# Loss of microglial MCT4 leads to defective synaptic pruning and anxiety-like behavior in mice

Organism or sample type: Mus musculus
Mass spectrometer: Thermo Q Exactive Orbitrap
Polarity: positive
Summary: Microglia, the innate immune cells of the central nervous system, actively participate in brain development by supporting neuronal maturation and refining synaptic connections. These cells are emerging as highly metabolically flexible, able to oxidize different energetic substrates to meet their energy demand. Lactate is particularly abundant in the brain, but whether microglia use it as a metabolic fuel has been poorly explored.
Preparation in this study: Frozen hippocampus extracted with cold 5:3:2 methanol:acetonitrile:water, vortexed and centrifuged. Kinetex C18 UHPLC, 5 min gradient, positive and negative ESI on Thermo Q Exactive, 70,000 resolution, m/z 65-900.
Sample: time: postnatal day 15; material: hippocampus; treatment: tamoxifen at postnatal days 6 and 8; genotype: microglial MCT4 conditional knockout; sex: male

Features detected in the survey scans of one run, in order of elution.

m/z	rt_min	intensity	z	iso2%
217.999	4.18	1.1e5	-	-
303.058	4.18	8.1e4	-	-
99.514	4.18	6.7e4	-	-
110.033	4.18	6.6e4	-	-
139.023	4.18	6.2e4	-	-
138.495	4.18	4.4e5	-	-
156.966	4.18	2.6e5	-	-
209.946	4.18	2.6e5	-	-
193.974	4.18	1.6e5	-	-
94.546	4.18	1.5e5	-	-
209.970	4.18	1.2e5	-	-
111.537	4.18	1.2e5	-	-
172.997	4.18	1.2e5	-	-
232.961	4.18	9.7e4	-	-
196.039	4.18	9.6e4	-	-
215.984	4.18	9.1e4	-	-
117.935	4.18	9.0e4	-	-
139.999	4.18	7.5e4	-	-
316.914	4.18	6.5e4	-	-
167.020	4.18	6.1e4	-	-
192.056	4.18	6.0e4	-	-
127.972	4.18	5.9e4	-	-
122.552	4.18	5.4e4	-	-
107.031	4.18	5.2e4	-	-
318.908	4.18	4.8e4	-	-
234.944	4.18	4.6e4	-	-
174.977	4.18	4.5e4	-	-
246.935	4.18	4.1e4	-	-
110.034	4.18	4.0e4	-	-
173.960	4.18	3.8e4	-	-
183.986	4.19	1.3e5	-	-
113.007	4.19	7.3e4	-	-
199.997	4.19	5.0e4	-	-
172.994	4.19	5.4e4	-	-
68.993	4.20	4.9e5	-	-
180.471	4.20	7.1e4	-	-
155.004	4.20	6.5e4	-	-
235.031	4.20	5.7e4	-	-
231.971	4.20	4.5e4	-	-
218.984	4.20	6.9e5	-	-
304.892	4.20	3.1e5	-	-
82.022	4.20	3.0e5	-	-
276.897	4.20	2.0e5	-	-
182.978	4.20	1.0e5	-	-
260.924	4.20	9.1e4	-	-
124.059	4.20	8.1e4	-	-
129.954	4.20	7.1e4	-	-
180.160	4.20	6.8e4	-	-
120.015	4.20	6.6e4	-	-
167.006	4.20	6.1e4	-	-
251.959	4.20	5.5e4	-	-
261.917	4.20	5.4e4	-	-
371.036	4.20	5.2e4	-	-
226.952	4.20	4.9e4	-	-
302.896	4.20	4.9e4	-	-
404.816	4.20	4.7e4	-	-
82.519	4.20	4.3e4	-	-
142.991	4.20	3.9e4	-	-
173.078	4.21	6.5e4	-	-
145.000	4.21	4.1e4	-	-
167.107	4.21	3.7e4	-	-
118.032	4.21	4.4e4	-	-
354.932	4.22	4.0e4	-	-
140.982	4.22	3.1e4	-	-
210.933	4.23	9.7e4	-	-
133.975	4.23	6.9e4	-	-
113.968	4.23	8.7e4	-	-
184.990	4.23	4.3e4	-	-
68.993	4.24	4.7e5	-	-
90.507	4.24	2.9e5	-	-
112.520	4.24	1.3e5	-	-
101.509	4.24	3.2e4	-	-
131.011	4.24	5.3e4	-	-
135.003	4.24	4.8e4	-	-
144.957	4.24	4.7e4	-	-
116.107	4.24	4.7e4	-	-
169.008	4.24	4.1e4	-	-
230.983	4.24	3.7e4	-	-
221.994	4.24	3.6e4	-	-
83.517	4.25	1.3e5	-	-
138.991	4.25	7.9e4	-	-
122.964	4.25	3.7e4	-	-
113.960	4.26	1.3e5	-	-
112.520	4.26	1.2e5	-	-
192.056	4.27	2.9e4	-	-
68.993	4.28	4.7e5	-	-
111.522	4.28	2.5e5	-	-
82.022	4.28	2.5e5	-	-
183.986	4.28	1.4e5	-	-
113.960	4.28	1.3e5	-	-
98.509	4.28	1.3e5	-	-
138.991	4.28	8.1e4	-	-
391.284	4.28	4.5e4	-	-
190.988	4.28	3.5e4	-	-
181.029	4.28	4.7e4	-	-
201.973	4.28	4.6e4	-	-
536.165	4.28	4.5e4	-	-
118.065	4.28	4.4e4	-	-
302.897	4.28	4.4e4	-	-
140.982	4.28	4.2e4	-	-
115.968	4.28	3.7e4	-	-
231.971	4.29	3.5e4	-	-
182.996	4.29	3.2e4	-	-
221.017	4.29	3.2e4	-	-
118.032	4.29	4.4e4	-	-
128.971	4.29	4.4e4	-	-
110.023	4.30	2.1e5	-	-
89.003	4.30	4.3e4	-	-
82.519	4.30	3.8e4	-	-
144.024	4.30	3.5e4	-	-
241.216	4.30	3.3e4	-	-
242.982	4.30	3.2e4	-	-
157.123	4.30	2.9e4	-	-
97.040	4.31	3.6e4	-	-
211.132	4.31	3.3e4	-	-
119.957	4.33	3.4e4	-	-
183.982	4.34	3.3e4	-	-
90.507	4.34	1.8e5	-	-
133.975	4.34	9.7e4	-	-
182.978	4.34	6.9e4	-	-
196.040	4.34	4.7e4	-	-
167.006	4.34	3.4e4	-	-
142.967	4.34	3.4e4	-	-
260.011	4.34	3.3e4	-	-
138.991	4.35	6.0e4	-	-
314.850	4.35	4.3e4	-	-
97.065	4.35	4.2e4	-	-
168.010	4.35	4.1e4	-	-
125.972	4.35	3.8e4	-	-
131.979	4.35	3.6e4	-	-
206.938	4.35	3.4e4	-	-
285.893	4.35	3.3e4	-	-
131.011	4.35	3.1e4	-	-
124.041	4.35	3.1e4	-	-
110.023	4.35	1.7e5	-	-
133.927	4.35	3.0e4	-	-
235.031	4.35	3.0e4	-	-
173.117	4.35	2.7e4	-	-
174.977	4.36	4.8e4	-	-
87.055	4.36	2.9e4	-	-
182.977	4.36	8.6e4	-	-
94.521	4.36	4.6e4	-	-
97.076	4.36	3.0e4	-	-
94.547	4.37	5.7e4	-	-
87.092	4.37	4.6e4	-	-
104.107	4.37	4.2e4	-	-
131.979	4.37	3.8e4	-	-
180.471	4.38	3.4e4	-	-
98.060	4.38	2.8e4	-	-
83.063	4.38	8.1e4	-	-
122.019	4.38	4.7e4	-	-
123.117	4.38	4.5e4	-	-
72.009	4.38	4.3e4	-	-
235.960	4.38	4.1e4	-	-
139.112	4.38	3.2e4	-	-
154.984	4.39	1.4e5	-	-
102.030	4.39	1.1e5	-	-
133.975	4.39	1.1e5	-	-
199.169	4.40	2.8e4	-	-
113.960	4.40	1.2e5	-	-
195.102	4.40	3.2e4	-	-
183.986	4.41	1.2e5	-	-
112.520	4.41	5.2e4	-	-
129.091	4.41	3.2e4	-	-
112.076	4.41	3.1e4	-	-
77.999	4.41	5.7e5	-	-
79.520	4.42	1.0e5	-	-
140.982	4.42	3.7e4	-	-
180.471	4.43	4.4e4	-	-
131.979	4.43	3.8e4	-	-
241.216	4.43	3.5e4	-	-
116.107	4.43	3.3e4	-	-
141.965	4.43	3.0e4	-	-
224.989	4.43	2.6e4	-	-
131.969	4.44	3.9e4	-	-
141.979	4.44	3.5e4	-	-
173.117	4.44	3.0e4	-	-
90.008	4.44	1.8e5	-	-
134.045	4.44	2.8e4	-	-
197.117	4.44	2.4e4	-	-
183.986	4.45	9.8e4	-	-
303.884	4.45	3.6e4	-	-
199.133	4.45	3.3e4	-	-
127.983	4.45	3.0e4	-	-
182.979	4.45	6.8e4	-	-
183.982	4.45	4.1e4	-	-
77.001	4.45	4.0e4	-	-
182.977	4.46	8.9e4	-	-
208.191	4.46	8.7e4	-	-
131.997	4.46	4.1e4	-	-
167.006	4.46	4.0e4	-	-
323.888	4.46	3.9e4	-	-
195.101	4.46	3.6e4	-	-
168.010	4.46	3.6e4	-	-
257.968	4.46	3.3e4	-	-
296.971	4.46	3.3e4	-	-
183.138	4.46	3.0e4	-	-
112.520	4.47	5.9e4	-	-
113.036	4.47	4.7e4	-	-
160.966	4.47	3.6e4	-	-
